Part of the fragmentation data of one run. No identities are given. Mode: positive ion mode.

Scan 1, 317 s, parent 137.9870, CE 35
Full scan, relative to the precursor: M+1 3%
[55.934, 7] / [78.949, 100] / [81.070, 4] / [96.960, 18] / [114.970, 60] / [137.986, 11]

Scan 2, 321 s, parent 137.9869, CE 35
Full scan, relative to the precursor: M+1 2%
[55.934, 10] / [78.949, 100] / [81.069, 4] / [96.960, 26] / [114.970, 38] / [137.986, 9]

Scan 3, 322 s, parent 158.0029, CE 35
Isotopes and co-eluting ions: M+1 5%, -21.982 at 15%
[42.034, 3] / [43.018, 4] / [55.934, 5] / [56.965, 4] / [60.986, 22] / [63.002, 5] / [75.935, 5] / [78.997, 100] / [80.945, 9] / [95.085, 4] / [97.007, 92] / [106.992, 50] / [116.966, 6] / [125.002, 21]

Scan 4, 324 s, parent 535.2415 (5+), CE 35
[110.071, 28] / [129.102, 24] / [223.108, 43] / [413.176, 16] / [448.694, 12] / [531.639, 19] / [531.839, 32] / [532.040, 28] / [532.241, 11] / [535.240, 50] / [573.931, 12] / [574.265, 19] / [587.268, 10] / [592.938, 100] / [593.272, 92] / [593.606, 50] / [593.940, 12] / [606.275, 15] / [606.526, 23] / [606.777, 22] / [616.616, 35] / [616.951, 33] / [617.285, 20] / [659.825, 10] / [696.300, 12] / [756.410, 10] / [825.343, 18] / [826.345, 10]

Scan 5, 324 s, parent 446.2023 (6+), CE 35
[110.071, 76] / [129.102, 43] / [136.075, 26] / [149.605, 24] / [149.616, 31] / [149.625, 19] / [223.107, 100] / [440.702, 32] / [443.199, 35] / [443.367, 36] / [443.534, 29] / [446.202, 96] / [458.211, 20] / [462.714, 26] / [462.965, 35] / [501.906, 35] / [502.239, 22] / [538.915, 21] / [544.920, 41] / [545.254, 31] / [573.930, 28] / [575.249, 20] / [592.937, 80] / [593.272, 68] / [593.605, 24] / [696.300, 23] / [756.409, 25] / [825.345, 18]

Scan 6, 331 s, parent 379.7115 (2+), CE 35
[70.065, 5] / [72.080, 13] / [84.044, 4] / [86.096, 100] / [87.100, 4] / [102.055, 7] / [129.102, 5] / [149.604, 5] / [149.614, 6] / [149.624, 4] / [157.133, 41] / [158.092, 6] / [169.060, 4] / [173.092, 5] / [175.119, 15] / [185.128, 28] / [201.086, 3] / [243.145, 4] / [354.176, 3] / [379.711, 8] / [388.229, 5] / [445.251, 22] / [446.254, 4] / [574.293, 21] / [575.296, 5] / [645.330, 6]

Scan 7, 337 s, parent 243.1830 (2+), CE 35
[58.065, 4] / [62.060, 8] / [67.054, 7] / [81.070, 20] / [84.081, 10] / [85.065, 18] / [90.948, 3] / [95.085, 6] / [101.976, 4] / [102.091, 100] / [103.095, 4] / [123.117, 31] / [126.012, 5] / [145.049, 19] / [162.076, 5] / [164.609, 9] / [173.123, 7] / [193.138, 85] / [193.640, 16] / [196.932, 6] / [202.107, 43] / [215.151, 7] / [219.948, 6] / [224.899, 10] / [243.183, 73] / [302.197, 5] / [324.218, 4] / [345.238, 11]

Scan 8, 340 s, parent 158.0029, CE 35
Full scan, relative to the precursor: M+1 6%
[43.018, 4] / [55.934, 4] / [56.965, 7] / [60.986, 22] / [63.002, 4] / [70.065, 3] / [75.935, 8] / [78.997, 100] / [80.945, 10] / [93.946, 4] / [97.007, 99] / [106.992, 58] / [116.962, 4] / [116.966, 7] / [125.002, 27] / [139.982, 3]

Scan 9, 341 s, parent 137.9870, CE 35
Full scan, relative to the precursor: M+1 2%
[55.934, 22] / [78.949, 93] / [81.070, 5] / [95.085, 4] / [96.960, 16] / [110.060, 4] / [114.970, 100] / [137.986, 19]

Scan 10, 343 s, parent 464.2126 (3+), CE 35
[120.080, 100] / [121.084, 7] / [129.102, 57] / [182.081, 7] / [216.134, 20] / [249.122, 6] / [254.124, 8] / [271.150, 7] / [293.140, 6] / [307.138, 8] / [371.670, 8] / [380.677, 22] / [397.208, 6] / [443.199, 21] / [452.204, 16] / [452.539, 13] / [484.239, 21] / [512.219, 10] / [530.231, 15] / [587.253, 8] / [595.269, 12] / [603.283, 11] / [613.276, 43] / [614.280, 12] / [631.278, 45] / [632.281, 11] / [760.349, 17] / [778.345, 7]

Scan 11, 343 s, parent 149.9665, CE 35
[42.034, 69] / [45.033, 61] / [50.020, 26] / [55.054, 44] / [60.986, 49] / [65.038, 38] / [66.042, 56] / [67.951, 33] / [72.937, 59] / [76.003, 31] / [78.997, 94] / [79.054, 36] / [80.993, 55] / [85.062, 32] / [87.044, 29] / [90.903, 37] / [91.054, 44] / [97.008, 49] / [99.003, 97] / [122.019, 100]

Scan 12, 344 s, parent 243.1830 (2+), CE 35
[62.060, 10] / [81.070, 14] / [84.080, 7] / [95.085, 3] / [102.091, 100] / [103.094, 4] / [123.116, 28] / [128.107, 4] / [243.183, 53] / [302.196, 17]

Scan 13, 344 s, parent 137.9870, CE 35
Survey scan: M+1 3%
[55.934, 26] / [78.949, 76] / [81.070, 6] / [95.085, 4] / [96.960, 15] / [114.970, 100] / [137.986, 13]

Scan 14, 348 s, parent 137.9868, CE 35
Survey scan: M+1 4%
[55.934, 28] / [65.038, 4] / [78.949, 100] / [81.070, 9] / [96.960, 16] / [110.059, 4] / [114.970, 89] / [137.986, 16]

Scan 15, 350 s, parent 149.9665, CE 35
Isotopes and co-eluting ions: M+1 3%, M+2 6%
[41.038, 41] / [42.034, 93] / [45.033, 59] / [56.049, 38] / [60.986, 61] / [66.042, 59] / [78.997, 41] / [80.049, 36] / [80.993, 51] / [97.007, 51] / [99.003, 100] / [108.081, 50] / [122.019, 100]

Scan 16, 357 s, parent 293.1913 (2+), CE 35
[81.070, 24] / [84.080, 12] / [84.960, 5] / [95.085, 8] / [99.044, 6] / [101.023, 5] / [102.091, 87] / [123.116, 49] / [128.107, 6] / [145.049, 34] / [178.290, 10] / [182.908, 7] / [193.138, 36] / [193.640, 7] / [200.896, 5] / [200.918, 14] / [202.107, 62] / [210.902, 10] / [218.928, 5] / [224.898, 6] / [228.891, 5] / [228.913, 25] / [246.901, 7] / [252.894, 4] / [284.186, 5] / [293.191, 100] / [302.196, 20] / [324.218, 4]

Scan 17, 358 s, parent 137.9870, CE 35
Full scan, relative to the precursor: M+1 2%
[55.934, 30] / [65.038, 3] / [67.054, 5] / [78.949, 100] / [81.070, 5] / [96.960, 26] / [110.060, 3] / [114.971, 65] / [137.986, 13]

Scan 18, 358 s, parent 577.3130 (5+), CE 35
[136.075, 35] / [149.611, 11] / [165.054, 15] / [182.081, 41] / [239.102, 21] / [510.536, 25] / [510.787, 25] / [511.037, 13] / [534.799, 26] / [535.050, 27] / [535.301, 16] / [559.313, 10] / [573.911, 13] / [633.354, 10] / [643.359, 14] / [671.047, 27] / [671.382, 22] / [671.716, 12] / [676.359, 12] / [676.621, 10] / [680.379, 100] / [680.713, 99] / [681.047, 62] / [681.381, 30] / [815.126, 26] / [815.461, 26] / [815.795, 20] / [816.128, 12]

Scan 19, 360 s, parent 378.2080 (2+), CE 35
[70.065, 100] / [72.080, 42] / [84.080, 11] / [98.060, 10] / [126.054, 4] / [129.102, 7] / [130.086, 7] / [147.112, 8] / [149.602, 3] / [149.612, 6] / [149.622, 4] / [159.091, 16] / [169.133, 22] / [170.060, 3] / [197.128, 17] / [199.107, 11] / [227.102, 15] / [288.170, 7] / [316.165, 4] / [328.673, 54] / [329.175, 21] / [333.192, 21] / [334.195, 4] / [378.207, 11] / [559.286, 18] / [560.289, 7] / [656.338, 4]

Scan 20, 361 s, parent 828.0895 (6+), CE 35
[129.102, 12] / [178.289, 1] / [183.149, 1] / [213.087, 2] / [226.119, 3] / [240.134, 2] / [244.129, 1] / [745.388, 1] / [769.643, 2] / [773.646, 2] / [773.898, 3] / [774.148, 2] / [810.584, 1] / [819.434, 1] / [820.755, 1] / [822.417, 1] / [825.089, 2] / [825.255, 1] / [825.424, 2] / [825.588, 1] / [826.432, 2] / [828.091, 100] / [830.905, 3] / [831.405, 2] / [935.975, 2] / [936.476, 2] / [993.508, 1] / [1005.450, 1]

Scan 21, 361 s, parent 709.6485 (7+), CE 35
[106.050, 33] / [129.102, 72] / [226.118, 18] / [655.747, 25] / [655.947, 30] / [656.148, 19] / [656.351, 18] / [661.146, 15] / [661.346, 29] / [661.546, 19] / [661.746, 15] / [707.220, 20] / [707.363, 31] / [707.505, 28] / [707.649, 22] / [707.791, 26] / [709.649, 100] / [773.895, 15] / [774.147, 14] / [810.413, 28] / [810.581, 42] / [810.748, 38] / [810.916, 32] / [811.082, 27] / [826.680, 14] / [830.903, 33] / [831.405, 29] / [831.906, 18]

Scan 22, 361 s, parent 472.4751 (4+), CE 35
[120.080, 100] / [121.084, 7] / [178.290, 11] / [204.133, 13] / [305.182, 10] / [322.156, 20] / [386.677, 13] / [387.178, 8] / [392.213, 21] / [422.196, 22] / [422.697, 9] / [431.225, 8] / [457.714, 41] / [458.215, 20] / [463.250, 16] / [467.971, 27] / [468.222, 31] / [468.473, 23] / [517.250, 8] / [531.248, 39] / [531.750, 24] / [532.250, 8] / [564.297, 12] / [604.782, 8] / [662.296, 14] / [662.797, 14] / [679.324, 15] / [914.421, 9]

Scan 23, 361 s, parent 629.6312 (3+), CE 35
[110.071, 4] / [120.080, 15] / [129.102, 5] / [149.590, 4] / [149.598, 8] / [149.606, 13] / [149.614, 18] / [149.622, 12] / [149.630, 7] / [149.638, 4] / [149.645, 4] / [178.286, 4] / [204.134, 5] / [294.167, 5] / [322.156, 14] / [372.680, 4] / [386.678, 8] / [387.177, 4] / [422.196, 11] / [422.697, 6] / [457.714, 14] / [531.247, 6] / [564.297, 4] / [623.960, 5] / [629.630, 100] / [643.305, 4] / [679.323, 4] / [914.424, 4]

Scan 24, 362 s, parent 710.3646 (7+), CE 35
[106.049, 15] / [129.102, 35] / [178.290, 15] / [226.118, 10] / [655.547, 9] / [655.746, 17] / [655.948, 13] / [656.147, 10] / [661.345, 11] / [661.546, 13] / [661.746, 11] / [661.948, 7] / [707.218, 9] / [707.363, 14] / [707.504, 13] / [707.648, 12] / [707.792, 9] / [710.364, 100] / [773.898, 7] / [774.147, 9] / [810.415, 22] / [810.582, 23] / [810.749, 19] / [810.916, 13] / [811.082, 9] / [830.904, 17] / [831.405, 18] / [831.908, 9]

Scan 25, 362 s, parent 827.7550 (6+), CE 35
[129.102, 28] / [178.285, 8] / [213.086, 5] / [226.118, 5] / [240.134, 4] / [244.129, 4] / [619.303, 3] / [745.637, 3] / [773.648, 5] / [773.896, 5] / [774.148, 3] / [807.582, 3] / [810.410, 4] / [810.578, 4] / [819.184, 3] / [819.433, 3] / [820.419, 4] / [824.921, 5] / [825.088, 9] / [826.181, 6] / [827.755, 100] / [830.903, 9] / [831.405, 6] / [935.974, 5] / [936.474, 3] / [950.482, 3] / [950.818, 3] / [993.505, 4]

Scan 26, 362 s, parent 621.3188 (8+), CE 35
[106.049, 33] / [129.102, 33] / [149.606, 10] / [149.617, 11] / [585.250, 10] / [618.815, 10] / [618.942, 38] / [619.067, 40] / [619.192, 53] / [619.317, 34] / [621.318, 26] / [655.747, 19] / [655.947, 15] / [656.147, 12] / [661.344, 12] / [661.546, 13] / [676.635, 11] / [690.786, 12] / [690.930, 11] / [694.641, 25] / [694.785, 82] / [694.928, 69] / [695.071, 100] / [695.214, 87] / [695.358, 31] / [695.500, 26] / [778.382, 10] / [778.883, 11]

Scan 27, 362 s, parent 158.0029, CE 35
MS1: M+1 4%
[41.038, 4] / [56.965, 3] / [60.986, 19] / [63.002, 4] / [70.065, 6] / [75.935, 9] / [78.997, 100] / [80.945, 7] / [93.946, 4] / [95.085, 5] / [97.007, 89] / [106.992, 48] / [112.112, 3] / [116.966, 5] / [125.002, 19]

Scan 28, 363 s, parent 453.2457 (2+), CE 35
[86.096, 33] / [120.081, 100] / [121.084, 7] / [129.102, 5] / [158.092, 5] / [173.092, 4] / [175.119, 10] / [201.087, 4] / [233.165, 60] / [234.168, 8] / [243.145, 4] / [261.160, 30] / [262.163, 4] / [332.197, 5] / [445.252, 22] / [446.255, 5] / [453.246, 17] / [574.294, 13] / [575.297, 4] / [645.331, 43] / [646.334, 13]

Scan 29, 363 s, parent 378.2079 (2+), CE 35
[70.065, 100] / [71.068, 3] / [72.080, 42] / [84.080, 10] / [98.060, 9] / [129.102, 9] / [130.086, 8] / [147.112, 7] / [157.060, 3] / [159.091, 15] / [169.133, 26] / [170.060, 3] / [178.290, 6] / [197.128, 16] / [199.107, 12] / [227.102, 15] / [288.170, 6] / [324.155, 4] / [328.673, 54] / [329.175, 23] / [333.192, 22] / [334.194, 4] / [355.195, 6] / [378.207, 11] / [413.181, 3] / [444.224, 3] / [559.287, 21] / [560.289, 6]

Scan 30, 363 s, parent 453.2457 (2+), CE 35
[86.096, 34] / [87.100, 5] / [120.081, 100] / [121.084, 27] / [129.102, 4] / [158.092, 5] / [173.092, 3] / [175.119, 10] / [201.087, 3] / [233.165, 49] / [234.168, 24] / [243.145, 3] / [261.159, 20] / [262.163, 14] / [332.197, 4] / [445.251, 14] / [446.254, 12] / [447.256, 3] / [574.294, 6] / [575.296, 9] / [645.330, 17] / [646.333, 31] / [647.336, 9]

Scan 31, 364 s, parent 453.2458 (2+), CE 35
[86.096, 40] / [87.100, 9] / [96.761, 6] / [120.080, 100] / [121.084, 37] / [175.119, 8] / [178.284, 38] / [178.294, 27] / [195.385, 6] / [233.165, 46] / [234.168, 31] / [261.159, 16] / [262.163, 11] / [278.621, 8] / [288.510, 7] / [314.181, 7] / [412.632, 6] / [445.253, 7] / [446.256, 9] / [447.256, 7] / [470.356, 7] / [486.614, 6] / [536.265, 6] / [575.295, 7] / [623.228, 7] / [646.333, 24] / [647.334, 34] / [648.339, 6]

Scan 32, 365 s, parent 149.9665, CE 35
[41.050, 30] / [42.034, 69] / [43.018, 35] / [45.011, 35] / [45.033, 77] / [47.954, 32] / [60.986, 74] / [65.038, 57] / [72.937, 49] / [77.038, 39] / [78.997, 100] / [90.903, 43] / [91.054, 52] / [97.007, 52] / [99.003, 42] / [103.888, 33] / [107.073, 43] / [108.081, 83] / [121.088, 53] / [122.019, 64] / [132.081, 69] / [145.090, 33]

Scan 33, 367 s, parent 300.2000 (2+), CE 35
[81.070, 4] / [84.080, 5] / [85.064, 6] / [89.059, 100] / [99.044, 3] / [114.565, 6] / [123.116, 9] / [133.086, 53] / [143.094, 24] / [145.049, 4] / [159.065, 4] / [177.112, 14] / [193.138, 21] / [193.640, 4] / [195.122, 4] / [202.107, 8] / [216.123, 9] / [227.139, 3] / [239.149, 4] / [245.149, 4] / [250.154, 11] / [283.175, 99] / [300.199, 21]

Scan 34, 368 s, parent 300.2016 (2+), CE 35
[89.059, 90] / [133.086, 52] / [134.060, 5] / [143.094, 3] / [149.604, 5] / [149.614, 7] / [149.624, 5] / [177.112, 14] / [193.138, 5] / [195.122, 3] / [198.021, 10] / [239.149, 3] / [283.175, 100] / [300.199, 3]

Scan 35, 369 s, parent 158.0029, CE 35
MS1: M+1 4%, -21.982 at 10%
[41.038, 4] / [43.018, 3] / [55.934, 4] / [56.965, 6] / [60.986, 19] / [69.070, 4] / [70.065, 6] / [74.937, 3] / [75.935, 9] / [78.997, 100] / [80.945, 7] / [93.946, 5] / [95.085, 4] / [97.007, 84] / [106.992, 54] / [116.966, 6] / [125.002, 21]

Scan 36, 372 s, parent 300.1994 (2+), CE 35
[81.070, 22] / [84.080, 14] / [89.059, 4] / [95.085, 4] / [99.044, 14] / [102.091, 100] / [115.039, 11] / [123.116, 52] / [128.107, 4] / [145.049, 8] / [159.065, 21] / [193.138, 58] / [193.640, 9] / [198.021, 5] / [202.107, 25] / [216.122, 45] / [234.177, 5] / [283.175, 4] / [300.198, 96] / [302.196, 18] / [324.216, 4] / [345.238, 3] / [416.227, 6]

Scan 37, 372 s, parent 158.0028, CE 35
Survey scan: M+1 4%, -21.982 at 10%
[56.965, 3] / [60.986, 8] / [70.065, 3] / [75.935, 7] / [78.997, 45] / [80.945, 4] / [95.085, 5] / [97.007, 100] / [106.992, 24] / [116.966, 5] / [120.023, 5] / [125.002, 26]

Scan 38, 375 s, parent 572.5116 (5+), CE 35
[155.081, 13] / [169.133, 19] / [173.128, 33] / [197.128, 12] / [201.123, 20] / [228.134, 15] / [455.753, 13] / [456.251, 14] / [509.267, 26] / [509.601, 24] / [509.934, 11] / [607.663, 33] / [607.998, 32] / [608.331, 24] / [626.670, 20] / [627.004, 25] / [627.338, 16] / [650.683, 12] / [714.870, 16] / [715.371, 13] / [717.048, 14] / [763.396, 100] / [763.897, 88] / [764.398, 46] / [764.897, 12] / [812.930, 19] / [813.431, 19] / [911.492, 15]

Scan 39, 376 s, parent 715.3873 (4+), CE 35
[169.133, 34] / [173.128, 64] / [201.123, 43] / [228.134, 22] / [455.753, 24] / [607.663, 48] / [607.997, 48] / [608.331, 23] / [626.670, 21] / [715.383, 36] / [763.396, 99] / [763.897, 100] / [764.397, 54] / [764.898, 22] / [811.098, 26] / [811.432, 44] / [811.767, 30] / [812.930, 30] / [813.432, 29] / [887.140, 24] / [887.474, 26] / [910.990, 77] / [911.492, 87] / [911.991, 48] / [912.493, 25] / [939.500, 50] / [940.002, 58] / [940.503, 36]

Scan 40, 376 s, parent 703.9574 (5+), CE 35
[126.055, 26] / [138.055, 19] / [144.065, 17] / [173.128, 31] / [186.076, 26] / [201.123, 25] / [204.086, 51] / [274.092, 100] / [292.103, 30] / [607.664, 18] / [607.998, 17] / [715.637, 19] / [763.396, 47] / [763.898, 39] / [764.398, 23] / [910.990, 35] / [911.492, 38] / [911.992, 26] / [939.500, 27] / [940.002, 28] / [940.503, 21] / [953.512, 37] / [953.846, 59] / [954.180, 54] / [954.513, 40] / [954.848, 17] / [1216.643, 23] / [1217.144, 23]

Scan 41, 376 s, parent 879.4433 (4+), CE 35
[126.055, 17] / [173.128, 25] / [186.076, 18] / [201.123, 21] / [204.086, 30] / [274.092, 87] / [292.103, 25] / [763.397, 16] / [763.897, 15] / [766.656, 20] / [910.990, 16] / [953.512, 44] / [953.846, 52] / [954.180, 59] / [954.513, 24] / [1021.205, 59] / [1021.539, 72] / [1021.873, 100] / [1022.207, 37] / [1022.541, 18] / [1075.222, 25] / [1075.560, 33] / [1075.891, 36] / [1216.143, 29] / [1216.643, 34] / [1217.142, 25] / [1430.266, 17] / [1430.767, 22]

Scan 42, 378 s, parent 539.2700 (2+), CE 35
[86.096, 10] / [120.081, 100] / [121.084, 5] / [127.050, 4] / [158.092, 4] / [173.056, 4] / [175.119, 10] / [233.165, 7] / [243.145, 3] / [261.160, 4] / [274.118, 4] / [320.124, 25] / [387.202, 4] / [388.230, 4] / [405.213, 5] / [433.208, 9] / [445.252, 30] / [446.254, 5] / [453.245, 8] / [504.245, 8] / [530.264, 4] / [539.269, 9] / [574.294, 32] / [575.296, 6] / [633.287, 4] / [645.331, 59] / [646.333, 15] / [758.414, 10]

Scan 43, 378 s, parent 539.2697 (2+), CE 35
[86.096, 11] / [120.080, 100] / [121.084, 22] / [127.050, 5] / [158.092, 5] / [173.055, 6] / [175.118, 11] / [178.289, 12] / [233.164, 6] / [261.159, 5] / [320.124, 20] / [321.126, 11] / [433.207, 6] / [434.211, 4] / [445.251, 22] / [446.254, 15] / [453.746, 6] / [504.243, 4] / [505.248, 5] / [530.765, 5] / [574.293, 18] / [575.296, 21] / [576.299, 4] / [645.330, 28] / [646.333, 45] / [647.336, 13] / [758.415, 5] / [759.416, 8]

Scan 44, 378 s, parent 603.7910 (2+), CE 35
[86.096, 6] / [88.039, 7] / [120.081, 61] / [169.061, 11] / [175.119, 15] / [233.165, 6] / [235.108, 8] / [284.088, 20] / [302.098, 15] / [388.230, 6] / [403.161, 15] / [421.172, 8] / [431.156, 16] / [445.252, 46] / [446.255, 6] / [449.166, 6] / [516.245, 6] / [544.240, 15] / [562.250, 11] / [574.294, 40] / [575.296, 10] / [594.786, 6] / [603.791, 64] / [615.277, 8] / [645.331, 100] / [646.334, 25] / [758.414, 29] / [759.417, 10]

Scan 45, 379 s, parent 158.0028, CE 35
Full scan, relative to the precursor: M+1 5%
[43.018, 3] / [56.965, 4] / [60.986, 8] / [67.054, 3] / [70.065, 4] / [75.935, 7] / [78.997, 41] / [80.945, 4] / [95.085, 7] / [97.007, 100] / [106.992, 25] / [116.966, 6] / [120.023, 4] / [125.002, 27]

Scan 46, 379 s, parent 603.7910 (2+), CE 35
[88.039, 12] / [120.081, 97] / [121.084, 19] / [158.092, 10] / [169.060, 17] / [175.119, 22] / [235.108, 10] / [284.087, 28] / [302.098, 21] / [403.161, 18] / [404.164, 11] / [431.155, 18] / [432.159, 12] / [445.251, 51] / [446.254, 32] / [544.240, 13] / [545.243, 14] / [562.250, 10] / [563.253, 10] / [574.294, 40] / [575.297, 39] / [605.295, 18] / [645.330, 86] / [646.333, 100] / [647.336, 23] / [758.414, 20] / [759.417, 35] / [760.419, 9]

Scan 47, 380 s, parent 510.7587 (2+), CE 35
[86.096, 34] / [120.081, 22] / [129.102, 4] / [157.133, 5] / [158.092, 5] / [175.087, 9] / [175.119, 12] / [185.128, 5] / [217.097, 4] / [235.108, 100] / [236.111, 9] / [243.145, 5] / [263.103, 51] / [264.106, 5] / [376.186, 24] / [379.711, 10] / [388.230, 5] / [445.252, 38] / [446.254, 6] / [447.223, 9] / [510.759, 6] / [574.294, 37] / [575.297, 8] / [576.266, 4] / [645.331, 55] / [646.334, 14] / [758.414, 16] / [759.417, 5]

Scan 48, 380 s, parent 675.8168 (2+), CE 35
[102.055, 9] / [117.066, 4] / [120.081, 15] / [145.061, 9] / [158.092, 3] / [175.119, 9] / [187.071, 9] / [243.145, 4] / [274.103, 6] / [284.087, 4] / [428.141, 6] / [445.251, 22] / [446.151, 7] / [574.294, 17] / [593.220, 5] / [645.331, 43] / [646.333, 11] / [666.812, 7] / [667.314, 5] / [675.817, 100] / [706.303, 6] / [758.414, 25] / [759.416, 8] / [777.339, 3] / [905.481, 14] / [906.484, 5] / [1077.528, 7] / [1078.532, 4]

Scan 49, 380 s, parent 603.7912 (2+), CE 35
[88.039, 13] / [120.080, 97] / [121.084, 35] / [169.061, 18] / [175.118, 27] / [178.288, 97] / [284.087, 33] / [285.091, 15] / [302.097, 21] / [303.102, 12] / [403.161, 19] / [431.156, 14] / [432.156, 16] / [445.251, 52] / [446.253, 40] / [447.257, 13] / [545.244, 13] / [574.293, 33] / [575.295, 38] / [576.296, 27] / [595.784, 14] / [605.293, 57] / [645.330, 57] / [646.333, 100] / [647.335, 78] / [758.409, 15] / [759.418, 32] / [760.417, 37]

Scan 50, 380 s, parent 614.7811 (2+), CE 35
[102.055, 1] / [120.080, 4] / [158.092, 2] / [175.119, 5] / [178.286, 4] / [284.087, 2] / [287.136, 1] / [324.079, 2] / [403.161, 1] / [407.200, 1] / [445.252, 1] / [455.226, 1] / [464.236, 6] / [464.738, 3] / [550.260, 5] / [550.761, 2] / [579.252, 1] / [605.773, 6] / [606.276, 7] / [607.276, 1] / [614.781, 100] / [626.292, 1] / [650.286, 1] / [720.362, 1] / [725.359, 2] / [726.359, 1] / [756.317, 1] / [905.476, 1]

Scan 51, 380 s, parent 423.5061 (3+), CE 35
[102.055, 20] / [120.080, 61] / [129.102, 11] / [149.609, 13] / [149.619, 13] / [158.092, 11] / [169.060, 12] / [175.118, 33] / [185.103, 19] / [274.187, 14] / [309.609, 17] / [316.103, 16] / [327.116, 12] / [331.208, 28] / [336.122, 25] / [388.230, 26] / [399.491, 10] / [401.669, 14] / [405.495, 32] / [405.828, 22] / [411.498, 100] / [411.832, 70] / [412.166, 26] / [417.501, 19] / [417.836, 14] / [445.251, 46] / [556.283, 31] / [560.161, 15]

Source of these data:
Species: Homo sapiens
Acquired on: Thermo Orbitrap Fusion Lumos Tribrid
Sample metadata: time: day 28 after CAR T infusion; method: reversed-phase positive; treatment: CD19 CAR T cell therapy; clinical group: leukemia, long-term responder to CD19 CAR T therapy; material: bone marrow serum; sample source: Bone marrow serum
Project: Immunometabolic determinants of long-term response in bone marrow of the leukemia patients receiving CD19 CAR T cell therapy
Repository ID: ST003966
